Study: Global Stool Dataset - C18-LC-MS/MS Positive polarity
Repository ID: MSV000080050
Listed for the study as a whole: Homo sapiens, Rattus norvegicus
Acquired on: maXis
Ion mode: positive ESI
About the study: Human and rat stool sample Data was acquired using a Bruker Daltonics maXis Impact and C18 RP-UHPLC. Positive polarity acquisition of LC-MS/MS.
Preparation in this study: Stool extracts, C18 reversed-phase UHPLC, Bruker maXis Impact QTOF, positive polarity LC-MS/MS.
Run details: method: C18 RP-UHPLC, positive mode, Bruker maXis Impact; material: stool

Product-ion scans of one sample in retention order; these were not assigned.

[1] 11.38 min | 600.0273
309.2674 999
310.2704 221
133.0811 201
144.0710 116
177.1061 99
393.1973 93
166.0847 92
121.0944 63
265.2442 61
243.1097 61
437.2188 60
309.3382 59
350.1734 56
305.1427 55
178.1137 53
481.2439 50
134.0866 50
487.2914 46
122.0613 43
199.0826 43
155.0992 42
209.1796 42
515.3146 42
349.1693 41
287.1437 41
353.2914 40
551.2803 40

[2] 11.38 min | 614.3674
309.2690 999
310.2709 335
133.0815 275
301.1357 179
177.1042 174
221.1285 135
144.0730 106
393.2025 102
311.2872 100
375.1855 92
119.0853 88
166.0857 82
232.1187 81
121.0989 80
122.0632 80
551.2679 79
97.0972 77
349.1674 77
331.1573 75
135.1113 73
335.2403 69
109.0944 67
188.0948 67
309.7032 63
353.2921 63
261.1338 61

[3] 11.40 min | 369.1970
369.1940 999
216.9797 161
201.0309 138
124.0837 137
148.1169 137
204.9589 133
240.1570 131
201.1745 126
134.0888 124
197.0592 122
216.1256 122
182.9328 117
172.9979 115
245.0947 115
95.0811 114
111.0431 112
303.1841 106
121.0710 105
353.2502 105
115.0479 103
166.9958 103
149.1225 101
173.1260 101
122.9835 99
135.0434 99
280.1887 99
109.0289 98
133.0986 98
144.9615 98
178.0752 98
127.1021 96
283.1109 96
141.0664 94
143.0802 94
331.0780 94
284.2995 92

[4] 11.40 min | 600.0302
309.2680 999
310.2738 326
133.0824 283
144.0738 258
177.1058 213
166.0886 159
102.0641 137
437.2176 123
135.1100 122
305.1428 120
349.1667 115
421.2394 108
188.1020 94
191.1694 93
107.0814 92
513.2972 87
210.0990 85
481.2887 85
481.2576 85
321.2311 82
123.1114 78
301.1260 78
149.1257 77
501.2804 77
311.2713 76
507.2675 69
179.1139 69
473.2548 69

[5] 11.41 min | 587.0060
309.2694 999
587.0049 592
133.0804 208
310.2743 184
177.1049 180
95.0816 122
144.0697 116
437.2217 111
393.1973 104
135.1098 94
349.1742 93
153.1225 84
463.2380 84
570.3092 76
188.0990 76
585.3333 70
569.3104 63
305.1447 62
350.1772 62
394.2090 62
311.2720 62
121.0972 60
301.1372 60
265.2466 59

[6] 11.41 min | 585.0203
309.2693 999
133.0818 347
310.2700 314
393.1941 240
144.0719 222
177.1040 145
166.0837 138
481.2408 119
311.2747 116
221.1273 105
569.3010 103
107.0789 101
121.0980 99
437.2247 92
102.0648 91
95.0844 85
261.1188 83
463.2313 80
305.1503 77
146.0884 76
247.2384 76
471.2867 71
179.1405 68
199.0902 66
181.0584 65

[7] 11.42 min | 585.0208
309.2677 999
310.2738 292
133.0817 214
177.1054 188
144.0711 161
109.0967 140
305.1432 133
393.2061 124
210.1030 107
121.0960 107
166.0856 99
175.0928 90
188.0983 87
507.2567 87
331.1628 85
349.1637 84
111.0811 79
391.1741 79
149.1297 77
175.1356 77
147.1150 76
353.2934 76
221.1310 75
397.1986 75
189.0387 74
463.2399 74
117.0910 73
161.1278 71

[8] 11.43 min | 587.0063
309.2705 999
587.0126 495
435.2116 194
310.2725 173
107.0834 144
221.1279 120
305.1494 118
97.0991 117
183.0686 115
419.2179 114
109.0951 112
393.1956 105
121.0983 104
247.2417 101
199.0917 100
95.0841 99
265.2408 99
133.0833 98
585.3311 98
144.0719 95
332.1611 92
251.0349 87
349.1801 87
147.1095 86
71.0098 83
159.1106 82
335.2598 82
513.3283 81
481.2487 80
415.2212 78
529.3255 76

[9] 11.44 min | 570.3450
309.2694 999
310.2725 259
133.0825 188
144.0715 184
177.1077 135
393.1999 119
349.1750 105
221.1333 97
437.2243 67
570.3466 60
109.1009 56
149.1229 55
311.2732 54
441.2326 53
135.1136 51
513.3176 51
501.2791 50
305.1533 50
463.2402 46
137.1290 45
244.1136 44
557.3012 44

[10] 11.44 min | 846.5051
309.2708 999
846.5059 710
310.2728 228
166.0843 170
133.0832 97
144.0735 90
311.2808 79
844.5197 72
437.2348 64
188.0945 63
221.1306 61
177.1078 58
155.0945 54
349.1747 47
291.2531 46
161.1232 44
232.1212 43
97.0996 39
353.2952 39
393.1905 37
394.2303 36
844.4782 34
163.1425 32
437.3289 31
276.1446 30
525.2877 30
113.0570 29
124.0785 29
298.7088 29
743.3869 29
364.2480 28
115.0715 27
391.1771 27
497.2878 27
843.9877 27
307.2932 26

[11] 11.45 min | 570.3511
309.2732 999
133.0835 323
310.2768 299
393.2087 296
144.0740 182
349.1707 141
149.1314 134
133.1024 132
394.2117 121
177.1093 108
481.2553 103
437.2308 103
166.0880 102
121.0969 98
188.0977 95
515.3104 91
95.0839 89
243.1161 87
473.2632 83
109.0955 82
301.1385 76
350.1794 76

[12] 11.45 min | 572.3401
309.2720 999
572.3369 461
310.2775 211
166.0857 204
144.0774 195
393.2057 183
177.1080 168
221.1320 165
437.2314 158
133.0857 156
210.1050 154
570.3208 145
161.1274 138
95.0849 115
287.1419 114
121.0939 112
140.0240 112
481.2349 110
525.3288 107
311.2687 106
337.1714 99
305.1478 96
349.1848 96
485.3012 96
543.3381 90
419.2257 89
393.2556 87
416.7427 87

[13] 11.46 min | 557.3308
309.2743 999
557.3286 264
133.0827 235
310.2738 201
393.1942 132
437.2336 117
349.1764 101
555.3054 101
555.6556 99
353.3003 94
221.1345 93
513.2994 91
419.2234 90
109.0960 89
119.0881 89
265.2497 87
95.0841 85
369.1925 85
515.2913 85
111.0681 84
134.0834 82
277.0920 80
243.1085 79
394.2034 79
471.2795 77
177.1058 76
464.2215 76
507.2817 76
497.2858 75
372.2424 74

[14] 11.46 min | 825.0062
309.2704 999
825.0016 918
310.2775 234
133.0815 124
177.1082 111
188.0989 81
221.1333 78
166.0838 70
822.0091 63
155.0921 59
331.1627 59
144.0726 54
481.2565 51
311.2824 49
232.1226 49
135.1155 48
210.1146 48
165.1619 47
393.1966 46
349.1741 44
421.2305 44
313.1523 43
102.0649 42
437.2112 40
566.5432 40
111.1114 40
133.1161 37
822.6086 37
353.2943 35
507.2621 33
394.2128 33
263.2346 33
287.1334 33
461.1388 31
257.1618 31
307.2511 31

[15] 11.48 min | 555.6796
309.2755 999
133.0833 446
166.0861 251
525.2752 208
287.1427 207
177.1123 197
349.1721 190
188.1052 185
310.2788 182
144.0750 170
408.6938 170
123.1159 166
393.2077 166
109.1027 163
121.1028 162
182.0610 162
229.1474 153
221.1289 147
135.1143 128
525.3203 126
333.1854 119
463.2389 112
513.3170 111
437.2372 109

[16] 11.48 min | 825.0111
825.0104 999
309.2760 869
310.2799 285
133.0848 220
177.1094 189
166.0899 131
144.0769 125
353.3036 117
437.2429 100
335.2807 87
221.1348 86
146.0912 72
199.0816 71
349.1844 70
329.2388 69
307.2565 67
175.0965 65
355.2308 61
566.5407 58
305.1512 56
311.2791 55
164.9289 54
393.2037 51
350.1867 49
178.1052 48
232.1239 48
593.2183 48
247.2302 47
639.3574 46
275.1990 45
552.2101 45
187.0757 45
601.0336 45
203.1768 44
210.1110 44
322.3216 44

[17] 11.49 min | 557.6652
309.2746 999
310.2841 378
210.1086 324
393.2096 269
133.0829 251
471.2939 229
146.0369 213
95.0854 197
349.1759 193
177.1123 190
303.1415 181
487.2689 176
519.2899 172
301.1335 171
555.6862 167
555.4238 164
311.2928 162
551.2997 158
144.0727 151
501.3025 150
211.1255 146
555.3489 146
175.0954 139
327.2094 139
438.2199 135
370.6593 134
216.9751 130
265.2447 130
155.1070 128
331.2110 128
185.0070 125

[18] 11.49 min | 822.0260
309.2758 999
188.0996 217
310.2750 173
144.0737 143
133.0840 137
177.1093 88
353.3001 84
221.1364 79
166.0904 76
393.2015 68
243.1552 62
309.1870 52
299.1230 51
305.1479 51
354.3103 50
335.3050 48
525.3016 44
157.1088 41
531.3157 41
146.0911 40
699.3685 40
429.2404 39
687.3889 39
557.9893 37
124.0684 37
320.2124 37
371.1824 36
135.1130 36
234.1741 35
507.2549 35
124.0839 35
320.7162 35
232.1316 34
308.1875 34
243.1173 34
364.2469 34

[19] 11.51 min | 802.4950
802.4929 999
309.2759 807
310.2800 246
133.0840 160
144.0749 140
177.1118 98
166.0879 94
188.0981 90
353.3084 89
349.1822 85
124.0792 70
175.0930 65
393.2133 62
265.1600 59
311.2840 52
232.1186 51
437.2337 49
155.1069 48
199.0982 48
305.1682 47
254.1345 46
131.0674 45
221.1313 45
273.2645 44
473.2586 41
639.3442 40
247.2350 40
401.2189 37
799.4739 37
800.0007 36
545.3458 35
800.4776 35
125.0890 34
243.1225 34
134.0848 33
523.2625 33

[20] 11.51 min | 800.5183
309.2758 999
310.2809 230
177.1096 162
133.0820 120
166.0885 109
144.0744 76
221.1370 73
210.1060 66
353.3041 64
188.1041 56
265.2425 54
223.1265 53
311.2773 53
394.2047 53
247.2396 51
538.5186 50
437.2399 48
134.0879 44
309.1963 43
276.1503 41
473.2715 41
539.5276 40
84.9338 35
254.1435 35
507.2756 35
178.1084 35
445.2489 35
497.3140 34
621.9794 34
193.1932 33
472.2881 33
551.3005 33
209.1077 33
243.1411 33
311.1840 33

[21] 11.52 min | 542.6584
309.2751 999
133.0846 647
310.2798 434
437.2271 355
107.0499 270
540.9795 260
198.0674 257
277.0974 257
127.1139 254
331.1794 247
137.1289 241
188.1080 235
166.0898 231
174.0674 231
254.1357 225
526.3909 225
358.1807 222
144.0777 219
102.0660 216
337.2005 216
116.0568 212
265.1684 209
446.9129 209
148.1250 206
403.1763 206

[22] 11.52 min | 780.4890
309.2767 999
780.4807 999
310.2813 374
133.0863 160
166.0902 108
177.1089 92
102.0670 61
657.3536 58
144.0746 56
353.3022 55
745.4295 52
349.2250 51
188.1035 51
276.1619 47
117.0889 42
151.1083 41
437.2307 41
291.2587 41
131.0732 38
233.0719 38
393.2080 36
487.2961 35
777.9733 35
680.4459 34
349.1792 34
311.2860 33
168.1080 33
373.2276 33
189.1016 32
454.3012 32
102.1207 32
331.1720 32

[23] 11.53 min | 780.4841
780.4837 999
309.2767 984
310.2812 273
133.0847 169
177.1098 99
144.0776 76
166.0882 74
393.2034 72
349.1843 63
188.1048 60
178.1174 53
93.0716 52
778.0131 52
221.1353 49
310.3279 47
232.1315 41
124.0868 39
311.2869 38
309.3279 37
287.1421 37
459.2611 36
354.3087 33
353.3082 33
502.3247 32
746.4479 32
545.3273 31
134.0863 30
500.3397 30
155.0979 29
305.1500 29
437.2320 29
702.4255 29
365.6648 28
778.4945 27
320.2188 27

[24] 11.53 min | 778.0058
309.2760 999
310.2793 271
133.0845 240
177.1113 97
166.0898 80
393.2002 66
437.2316 58
265.2462 49
305.1494 49
311.2851 48
188.0991 46
157.0771 44
353.2998 41
144.0741 40
254.1410 40
210.1197 39
349.1812 38
149.1334 36
179.1235 35
453.2605 34
771.4645 30
124.0810 29
373.2183 29
525.2747 29
331.1765 28
438.2406 28
121.0973 27
146.0953 27
350.1797 27
271.1626 26
727.4050 26
459.2451 26
695.5149 25
125.0785 24
135.1044 24

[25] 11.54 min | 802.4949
802.5025 999
309.2749 890
310.2803 190
177.1088 153
437.2344 130
538.5050 130
144.0788 123
349.1880 123
166.0884 108
799.4878 103
511.3058 97
133.0812 88
265.1636 87
342.2204 81
273.2615 74
166.1276 69
257.1492 69
800.4731 69
459.2432 69
165.1248 67
373.2273 67
751.3968 63
393.2143 62
601.3951 61
573.3661 59
214.1192 58
477.0866 58
105.0706 58
191.1220 58
309.1110 58
378.3236 58
196.0698 57
267.1482 57
445.2429 57
443.2558 56
465.2430 56

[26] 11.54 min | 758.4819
309.2765 999
310.2810 249
133.0861 123
177.1097 101
393.2030 79
755.4616 71
188.1017 57
232.1201 53
178.1139 52
265.1622 51
175.0895 50
144.0773 49
310.6821 49
168.0985 48
353.3088 41
373.2363 40
755.2049 40
756.5146 38
107.0831 36
435.2119 35
437.2289 35
335.2854 34
261.1330 34
310.3219 34
139.1710 33
227.1205 32
278.2756 32
598.6414 32
81.0750 32
156.1021 32
510.1558 32
184.0763 31
287.1339 31
311.2828 31
465.2988 31
755.9352 31

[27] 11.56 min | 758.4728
758.4700 999
309.2770 606
310.2813 206
177.1090 125
133.0828 90
144.0780 73
102.0664 71
349.1737 54
393.2036 51
221.1438 49
166.0916 40
161.1261 35
367.1935 33
683.3991 33
373.2362 31
501.2904 31
199.0933 30
353.3083 30
515.3293 29
123.1123 28
205.0837 28
613.3412 27
327.2241 27
636.1301 26
463.2561 26
755.9771 26
287.1494 25
497.3064 25
272.0245 25
210.1272 25
364.7650 25
147.1214 24
240.1139 24
273.2520 24
543.3325 24
715.3290 24

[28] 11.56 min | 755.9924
309.2780 999
310.2789 326
144.0753 156
133.0854 150
177.1107 149
135.1138 64
188.1003 60
265.1619 53
349.1846 51
321.2073 49
393.2075 47
335.2987 47
166.0896 47
179.1194 46
199.1111 44
146.0979 43
339.2177 42
273.2571 37
147.1164 37
298.9221 35
353.3033 34
117.0904 33
175.0912 32
311.2899 32
507.2737 32
291.2689 30
311.3352 30
293.1763 29
331.7052 29
221.1455 29
245.1277 29
562.1984 29

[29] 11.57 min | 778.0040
309.2779 999
310.2817 224
166.0907 138
353.3065 110
393.2056 110
177.1120 100
133.0873 95
188.0988 95
273.2685 66
311.2827 62
287.1402 60
291.2685 60
415.2242 55
93.0649 54
265.2596 52
137.1362 51
117.0945 50
144.0747 50
256.1591 49
520.6166 49
731.7919 49
111.1151 47
291.2259 47
454.2730 47
614.9422 47
270.1852 47
457.2946 47
232.1329 46
476.2583 46
167.0900 45
283.1737 45
216.1165 45
463.2820 45
643.2540 45
413.2481 43
477.0482 43

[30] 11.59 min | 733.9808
309.2766 999
310.2831 192
144.0737 150
177.1145 111
353.3002 98
133.0844 68
379.2798 67
305.1504 66
311.2808 66
393.2082 61
657.3680 60
349.1786 59
166.0891 56
188.1041 56
207.1718 49
175.1498 49
254.1360 47
481.2763 47
185.1031 46
335.2868 42
639.3405 42
429.2712 41
507.2796 41
479.2297 41
481.2458 40
353.1929 38
221.1502 35
437.2277 34
729.0801 33
117.0906 33
513.3698 33
194.1546 32
342.2435 32
373.2360 32
435.2762 32
482.3167 31

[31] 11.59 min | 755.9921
309.2775 999
310.2799 313
133.0861 166
144.0727 165
166.0852 119
124.0783 96
155.0957 94
177.1124 91
305.1525 76
158.0932 66
481.2603 66
373.2253 58
437.2387 56
450.2284 54
283.2725 53
381.7269 53
173.9084 52
349.1766 52
390.2402 52
135.1153 51
230.1478 51
232.1326 50
292.3163 50
311.2908 50
380.3107 50
410.1772 50
188.1091 49
309.2167 49
188.0653 48
105.0689 47
264.1877 47
265.2556 47
378.9822 47
299.0016 46
670.2316 46
658.3781 45

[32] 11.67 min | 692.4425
309.2794 999
310.2810 331
144.0742 235
473.2765 154
133.0851 151
333.2363 139
335.1671 100
99.0459 98
689.4641 98
124.0815 92
364.2366 92
334.2411 90
335.2859 90
309.3586 89
677.5065 89
223.1202 87
393.2118 86
516.4792 85
378.3349 84
337.2847 83
177.1087 81
587.3735 81
109.1053 80
141.9839 78
332.1787 78
410.7437 78
145.0941 77
177.1328 77
196.0912 77
309.1978 75
336.3040 75
368.3224 75
441.2755 75
689.5450 75
341.2315 74
283.1920 73

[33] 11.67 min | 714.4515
714.4528 999
309.2831 499
359.1691 197
355.1955 127
393.2125 115
389.2560 113
310.2821 103
102.0717 92
188.1020 92
237.0058 92
670.9619 92
144.0878 89
405.1950 89
177.1144 86
210.1232 84
130.0886 83
166.0959 83
663.5115 81
211.0260 80
208.1167 79
657.3815 79
184.0726 78
335.2617 78
361.2042 78
421.2480 78
181.0030 76
353.1758 76
357.0831 76
489.1716 76
155.0969 75
179.1385 75
242.0510 75
265.1519 75
342.7387 75
197.1336 74
492.1128 74

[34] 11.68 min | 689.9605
309.2775 999
310.2833 334
333.2399 249
393.2178 218
144.0674 155
133.0856 137
186.0819 107
147.0641 105
311.2900 101
520.5012 99
146.0919 98
205.0341 98
287.2291 95
305.1529 94
223.0208 91
211.0635 87
170.9964 86
645.6915 85
177.1096 83
355.2299 83
394.2228 83
634.4268 83
52.9407 82
109.1032 82
111.1139 82
137.1303 82
283.2108 82
647.4302 82
124.0813 81
185.0205 81
404.1471 81
644.8685 81
114.0943 78
210.1260 78
263.0824 78
307.9512 78

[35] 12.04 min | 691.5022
691.5093 999
520.5132 165
221.1510 136
411.0637 125
646.3686 118
649.7212 115
378.9167 108
357.2161 107
246.9942 104
510.4008 104
350.8989 102
595.2888 100
389.2202 97
157.0270 96
161.1159 96
196.9252 96
378.1161 96
118.0652 94
155.0926 94
313.1931 94
518.3261 94
656.4316 94
649.4374 93
226.1151 91
413.1419 91
523.1616 91
549.0207 91
649.3564 91
220.1648 89
431.0981 89
613.3390 89
450.9379 88
655.4338 88
240.9462 86
361.0282 86
393.9404 86

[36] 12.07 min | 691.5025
691.5069 999
158.9659 217
520.5173 189
308.0119 127
646.0733 127
278.1237 124
517.4803 124
631.3842 124
186.1261 120
229.0088 117
270.8228 113
283.2823 113
465.2542 113
184.8888 111
296.9496 109
220.1530 108
389.1890 108
233.1242 106
552.1901 106
316.1621 104
688.1056 104
321.2473 102
417.2571 102
521.2675 102
378.2709 101
549.0860 101
322.2171 99
346.9705 99
540.2209 99
650.2180 99
164.9279 97
250.1093 97
454.5457 97
487.2018 97
622.7084 97
282.2762 95

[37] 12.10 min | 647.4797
647.4750 999
335.2577 122
311.2912 106
261.1973 88
508.7983 88
142.9334 82
256.0793 81
319.1992 80
184.8940 78
355.3173 78
348.0113 76
351.1741 74
140.0605 72
278.0570 71
327.2135 70
645.4651 70
181.0758 69
185.0454 69
334.2917 69
313.1377 67
319.2939 66
352.1918 66
363.2408 66
645.9108 66
237.0371 65
309.2862 65
345.1988 65
339.2490 64
402.3524 64
617.2089 64
213.1718 63
355.2274 63
373.2366 63
376.1740 63
163.1152 61
282.2992 61

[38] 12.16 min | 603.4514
603.4491 999
311.2978 111
327.2237 108
601.4333 105
321.2418 96
256.1432 89
277.2086 87
173.1012 83
334.0231 83
375.2522 83
265.0766 82
506.6579 78
133.0807 77
173.0253 76
227.0245 76
387.2384 76
570.4504 73
239.1814 72
186.1315 70
241.0634 70
423.3494 70
121.0690 69
325.2183 68
326.1826 68
475.3797 68
148.9267 66
157.0220 66
235.0858 66
326.2525 66
345.1954 66
459.2278 66
121.1019 65
262.0753 65
301.1400 65
199.1515 64
335.1903 64

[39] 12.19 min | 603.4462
603.4470 999
298.2589 275
315.1200 248
302.1510 208
327.2342 201
95.0890 185
120.0845 183
445.3232 181
335.2574 175
446.3398 163
196.9752 157
201.1314 149
286.1937 146
463.6512 146
335.3138 145
388.2401 142
164.9227 140
335.1682 136
133.1058 132
409.3873 132
311.2844 128
264.2065 126
339.2455 126
171.1191 122
62.0089 120
315.1624 120
441.0432 120
588.8699 120
158.9601 118
251.2073 118
345.2357 118
242.9681 116
264.2582 116
281.1515 116
337.1910 116
365.2363 116

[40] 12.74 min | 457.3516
298.2553 999
240.2698 536
457.3485 536
299.2632 530
172.0781 285
238.2516 283
264.2737 250
298.3219 182
140.1056 147
292.0878 143
104.0190 140
281.2398 128
176.1188 120
106.9301 117
315.8116 115
354.3443 115
256.2074 112
312.2729 110
252.2595 108
326.2502 108
170.9993 105
186.1202 105
233.2207 105
117.0518 103
169.1045 102
235.7960 102
132.1053 100
347.1289 100
308.3287 98
305.2891 97
141.0667 95
307.2023 95
283.2242 93
414.3135 93
229.0895 92
237.0950 92
